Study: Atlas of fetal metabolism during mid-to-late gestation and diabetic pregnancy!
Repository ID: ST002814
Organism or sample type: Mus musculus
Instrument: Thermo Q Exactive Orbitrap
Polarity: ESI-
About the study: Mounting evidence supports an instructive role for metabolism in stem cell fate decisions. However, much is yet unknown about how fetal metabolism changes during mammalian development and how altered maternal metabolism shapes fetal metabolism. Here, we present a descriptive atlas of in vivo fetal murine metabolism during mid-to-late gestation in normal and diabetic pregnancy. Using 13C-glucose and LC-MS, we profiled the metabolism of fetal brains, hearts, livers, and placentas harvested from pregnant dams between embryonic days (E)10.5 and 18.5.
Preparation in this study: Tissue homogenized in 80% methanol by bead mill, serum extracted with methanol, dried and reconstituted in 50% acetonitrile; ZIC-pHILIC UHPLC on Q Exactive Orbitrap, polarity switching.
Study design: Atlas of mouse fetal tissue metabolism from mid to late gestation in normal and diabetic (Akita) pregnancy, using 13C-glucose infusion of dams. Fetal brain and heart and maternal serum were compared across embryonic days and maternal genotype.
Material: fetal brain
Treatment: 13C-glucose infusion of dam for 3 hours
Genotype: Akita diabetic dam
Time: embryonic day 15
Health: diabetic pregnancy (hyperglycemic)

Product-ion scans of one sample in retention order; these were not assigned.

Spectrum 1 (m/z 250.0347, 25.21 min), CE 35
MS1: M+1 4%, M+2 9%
116.9440:2 165.9957:2 166.0522:100

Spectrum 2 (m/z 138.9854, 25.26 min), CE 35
73.0277:42 74.9918:24 78.9570:55 113.9328:100

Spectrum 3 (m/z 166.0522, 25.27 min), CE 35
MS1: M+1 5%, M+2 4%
68.9939:5 79.9554:36 80.9632:3 122.0305:1 122.9654:1 166.0521:100

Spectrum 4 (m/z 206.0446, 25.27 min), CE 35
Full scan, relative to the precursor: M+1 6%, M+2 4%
56.9940:1 67.9021:2 79.9552:8 103.9453:2 165.9975:2 166.0522:100 169.0013:2 188.8780:2 201.0166:2

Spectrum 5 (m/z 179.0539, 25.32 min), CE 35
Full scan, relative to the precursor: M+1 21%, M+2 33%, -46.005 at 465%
112.0192:56 136.0149:55 179.0542:100

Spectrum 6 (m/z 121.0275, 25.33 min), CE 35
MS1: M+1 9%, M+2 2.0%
55.9719:5 59.8930:5 79.9554:14 86.1214:6 93.0327:11 94.9910:16 94.9966:6 103.0194:6 121.0276:100

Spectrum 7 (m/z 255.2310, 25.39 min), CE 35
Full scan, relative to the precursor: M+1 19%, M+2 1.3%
52.9888:1 91.0992:1 166.0518:1 169.7896:1 255.2309:100

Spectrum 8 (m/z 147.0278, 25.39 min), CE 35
59.0122:89 60.0910:82 85.0273:100 87.0216:92

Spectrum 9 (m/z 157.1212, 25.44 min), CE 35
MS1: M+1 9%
85.0641:2 90.9694:2 113.0592:9 113.0947:2 157.1213:100

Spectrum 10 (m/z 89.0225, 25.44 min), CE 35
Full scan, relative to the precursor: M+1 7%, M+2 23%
59.0123:3 73.0095:4 89.0225:100

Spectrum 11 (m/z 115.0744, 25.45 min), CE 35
68.9942:12 71.0120:100 71.0485:16 97.0273:5 115.0744:75

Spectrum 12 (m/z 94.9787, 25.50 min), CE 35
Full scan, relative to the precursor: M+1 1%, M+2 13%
76.9481:1 76.9682:100 94.9786:83

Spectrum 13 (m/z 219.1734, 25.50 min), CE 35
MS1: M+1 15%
219.0749:1 219.1137:1 219.1735:100 219.2184:1 219.2574:1

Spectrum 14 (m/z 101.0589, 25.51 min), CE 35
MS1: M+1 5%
56.9941:74 60.9914:43 61.9865:2 73.0273:2 99.0408:2 101.0588:100

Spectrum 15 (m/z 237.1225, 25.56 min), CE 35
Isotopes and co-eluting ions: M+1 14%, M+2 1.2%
111.0367:1 166.0521:21 191.1163:1 193.1324:16 237.1225:100

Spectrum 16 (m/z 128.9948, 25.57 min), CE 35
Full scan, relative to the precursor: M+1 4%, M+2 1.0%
57.0330:3 58.9921:81 68.9940:70 73.0273:3 85.0276:9 85.0641:5 92.0074:3 92.8684:3 123.0744:3 128.9949:100

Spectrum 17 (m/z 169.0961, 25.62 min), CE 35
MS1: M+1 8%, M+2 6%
66.0330:3 68.0123:1 71.0121:7 81.9508:2 82.0280:3 125.0952:5 142.1212:2 169.0961:100

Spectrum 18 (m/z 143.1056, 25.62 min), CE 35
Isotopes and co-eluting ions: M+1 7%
53.9171:2 78.9982:6 99.0431:12 143.1055:100

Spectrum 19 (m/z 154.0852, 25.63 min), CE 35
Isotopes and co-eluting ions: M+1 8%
54.9509:6 85.0024:10 127.0241:14 127.0746:10 154.0852:100

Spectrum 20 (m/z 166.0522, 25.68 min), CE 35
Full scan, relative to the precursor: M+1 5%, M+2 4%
68.9940:6 79.9555:37 80.9633:3 122.9651:1 166.0522:100

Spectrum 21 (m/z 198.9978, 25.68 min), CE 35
58.9922:23 63.9243:1 68.9940:26 85.0878:2 128.9576:2 128.9948:100 130.9906:3 140.0460:2 146.9855:17 180.9420:4

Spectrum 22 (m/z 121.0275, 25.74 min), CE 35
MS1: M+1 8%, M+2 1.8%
79.9555:8 93.0329:19 94.9910:8 98.0558:7 99.9011:6 121.0274:100

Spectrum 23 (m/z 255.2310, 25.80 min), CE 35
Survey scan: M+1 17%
70.9555:1 166.0526:2 255.2309:100

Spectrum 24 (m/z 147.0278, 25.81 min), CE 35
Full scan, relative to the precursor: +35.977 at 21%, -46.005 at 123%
71.3374:62 71.3420:63 80.3659:62 91.2441:80 100.6930:68 101.6888:81 136.6342:76 147.0268:100

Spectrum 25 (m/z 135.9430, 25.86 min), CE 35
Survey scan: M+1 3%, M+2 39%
94.9788:1 109.9109:2 109.9401:100 109.9730:1 118.1004:1 135.9430:64

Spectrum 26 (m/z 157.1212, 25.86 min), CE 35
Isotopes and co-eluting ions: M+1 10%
59.0123:1 62.9695:2 90.9696:3 113.0589:9 113.0952:3 157.1213:100

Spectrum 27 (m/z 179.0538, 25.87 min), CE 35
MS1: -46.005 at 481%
51.6864:65 52.8979:88 53.3801:59 61.2183:71 75.4735:87 79.1596:87 102.3786:77 160.4212:82 166.2331:100

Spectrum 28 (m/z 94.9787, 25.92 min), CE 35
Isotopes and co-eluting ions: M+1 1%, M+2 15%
76.9682:100 94.9787:83

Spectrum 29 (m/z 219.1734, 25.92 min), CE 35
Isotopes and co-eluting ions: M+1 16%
219.0935:1 219.1149:1 219.1384:1 219.1735:100 219.2189:1 219.2454:1 219.2657:1

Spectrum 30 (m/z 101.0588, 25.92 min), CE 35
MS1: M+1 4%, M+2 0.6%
51.0617:1 56.9941:67 60.9914:39 73.0277:2 99.0407:3 101.0588:100

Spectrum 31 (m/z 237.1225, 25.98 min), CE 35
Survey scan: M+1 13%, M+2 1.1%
76.9525:1 86.0042:1 117.1385:1 137.0694:1 162.7964:1 166.0523:27 191.1161:1 193.1329:18 237.1225:100

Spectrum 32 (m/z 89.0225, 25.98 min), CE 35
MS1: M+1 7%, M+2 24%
56.0500:2 71.0120:3 73.0095:4 89.0226:100

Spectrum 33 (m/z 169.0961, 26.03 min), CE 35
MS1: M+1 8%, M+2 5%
66.0332:2 71.0119:6 81.9508:2 99.9039:2 125.0950:3 138.1699:2 169.0961:100

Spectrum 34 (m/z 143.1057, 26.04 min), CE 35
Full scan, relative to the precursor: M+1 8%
55.9165:3 78.9981:7 99.0431:10 143.1056:100

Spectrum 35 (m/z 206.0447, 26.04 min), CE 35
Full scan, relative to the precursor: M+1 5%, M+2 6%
58.9393:1 79.0536:1 79.9556:6 85.8742:1 86.0039:1 147.9974:1 166.0522:100 189.0439:1

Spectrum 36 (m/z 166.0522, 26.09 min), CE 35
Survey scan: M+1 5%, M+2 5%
68.9940:5 79.9555:36 79.9758:1 80.9633:3 122.9655:1 140.9759:1 166.0522:100

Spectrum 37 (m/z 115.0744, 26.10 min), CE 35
68.9939:10 71.0121:100 71.0483:20 115.0744:67

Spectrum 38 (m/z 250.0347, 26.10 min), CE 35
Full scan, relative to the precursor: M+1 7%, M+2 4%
52.0195:1 79.9555:3 166.0523:100 166.0752:2 206.0463:2

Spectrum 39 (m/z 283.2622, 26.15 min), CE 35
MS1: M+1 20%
73.0762:1 166.0529:2 180.9081:1 195.1225:1 280.1433:1 283.2622:100

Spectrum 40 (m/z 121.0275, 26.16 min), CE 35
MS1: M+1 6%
64.0858:6 79.9558:10 93.0328:20 94.9912:13 121.0275:100

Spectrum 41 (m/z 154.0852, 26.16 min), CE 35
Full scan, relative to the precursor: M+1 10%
85.0028:8 112.9511:8 127.0238:21 154.0854:100

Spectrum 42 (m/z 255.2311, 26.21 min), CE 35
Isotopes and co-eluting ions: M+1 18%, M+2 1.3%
86.0593:1 159.2024:1 166.0520:2 191.0918:1 229.8204:1 255.2309:100

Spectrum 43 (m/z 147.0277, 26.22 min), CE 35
58.9973:40 87.0065:48 91.0416:41 147.0266:100

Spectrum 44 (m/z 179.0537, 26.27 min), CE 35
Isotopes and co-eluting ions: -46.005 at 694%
58.9803:81 64.0718:83 87.0070:100 90.9122:88

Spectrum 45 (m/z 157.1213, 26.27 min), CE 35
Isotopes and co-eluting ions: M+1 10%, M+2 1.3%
90.9694:4 113.0586:8 113.0950:2 123.0576:2 153.0281:2 157.1213:100

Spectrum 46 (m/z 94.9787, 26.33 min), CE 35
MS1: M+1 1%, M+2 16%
76.9682:100 94.9787:86

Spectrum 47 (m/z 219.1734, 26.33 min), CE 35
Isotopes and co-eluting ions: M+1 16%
219.0906:1 219.1151:1 219.1735:100 219.2186:1 219.2473:1

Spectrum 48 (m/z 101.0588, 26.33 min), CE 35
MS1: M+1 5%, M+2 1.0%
56.9941:82 60.9914:41 61.9866:2 73.0279:2 99.0408:4 101.0588:100

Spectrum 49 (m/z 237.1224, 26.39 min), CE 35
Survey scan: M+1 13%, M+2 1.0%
106.9623:1 137.0691:1 166.0522:27 193.1324:15 237.1225:100

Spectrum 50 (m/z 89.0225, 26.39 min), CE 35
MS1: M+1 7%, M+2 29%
59.0122:3 71.0120:4 73.0098:7 89.0226:100

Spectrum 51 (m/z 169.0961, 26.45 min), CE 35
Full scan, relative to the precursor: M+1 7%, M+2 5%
71.0120:7 82.0280:2 96.0323:2 125.0952:6 142.1212:4 169.0960:100

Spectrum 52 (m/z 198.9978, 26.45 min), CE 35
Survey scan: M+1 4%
58.9922:23 68.9940:29 128.9948:100 130.9910:2 146.9855:16 155.1045:1 180.9419:5

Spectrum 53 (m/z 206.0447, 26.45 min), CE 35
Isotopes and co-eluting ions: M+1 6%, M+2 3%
71.9371:1 79.9555:4 106.9410:1 165.9996:1 166.0522:100 166.1103:1 167.0553:1

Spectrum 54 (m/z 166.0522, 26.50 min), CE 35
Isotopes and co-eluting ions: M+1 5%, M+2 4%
68.9940:4 79.9555:34 80.9633:3 122.9655:1 140.9759:1 166.0522:100

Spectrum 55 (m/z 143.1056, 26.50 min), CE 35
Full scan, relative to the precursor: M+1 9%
78.9982:11 99.0432:11 99.0793:5 143.1056:100

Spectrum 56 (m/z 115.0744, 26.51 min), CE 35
59.0119:6 68.9938:12 71.0120:100 71.0484:17 97.8613:5 115.0745:75

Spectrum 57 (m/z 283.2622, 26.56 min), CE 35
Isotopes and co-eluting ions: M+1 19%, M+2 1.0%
166.0526:2 207.2028:1 246.0020:1 283.2621:100

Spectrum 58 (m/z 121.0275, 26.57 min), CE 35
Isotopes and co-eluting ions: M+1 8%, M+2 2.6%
53.0565:6 79.9556:10 93.0326:11 94.9915:15 119.0633:6 121.0275:100

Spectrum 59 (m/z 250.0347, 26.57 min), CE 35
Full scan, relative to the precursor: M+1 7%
79.9558:4 137.0219:2 166.0318:2 166.0521:100 166.0818:2 234.7530:1

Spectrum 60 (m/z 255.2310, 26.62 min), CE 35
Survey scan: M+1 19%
91.1180:1 129.9387:1 166.0521:3 177.0127:1 203.2020:1 238.9745:1 255.2309:100
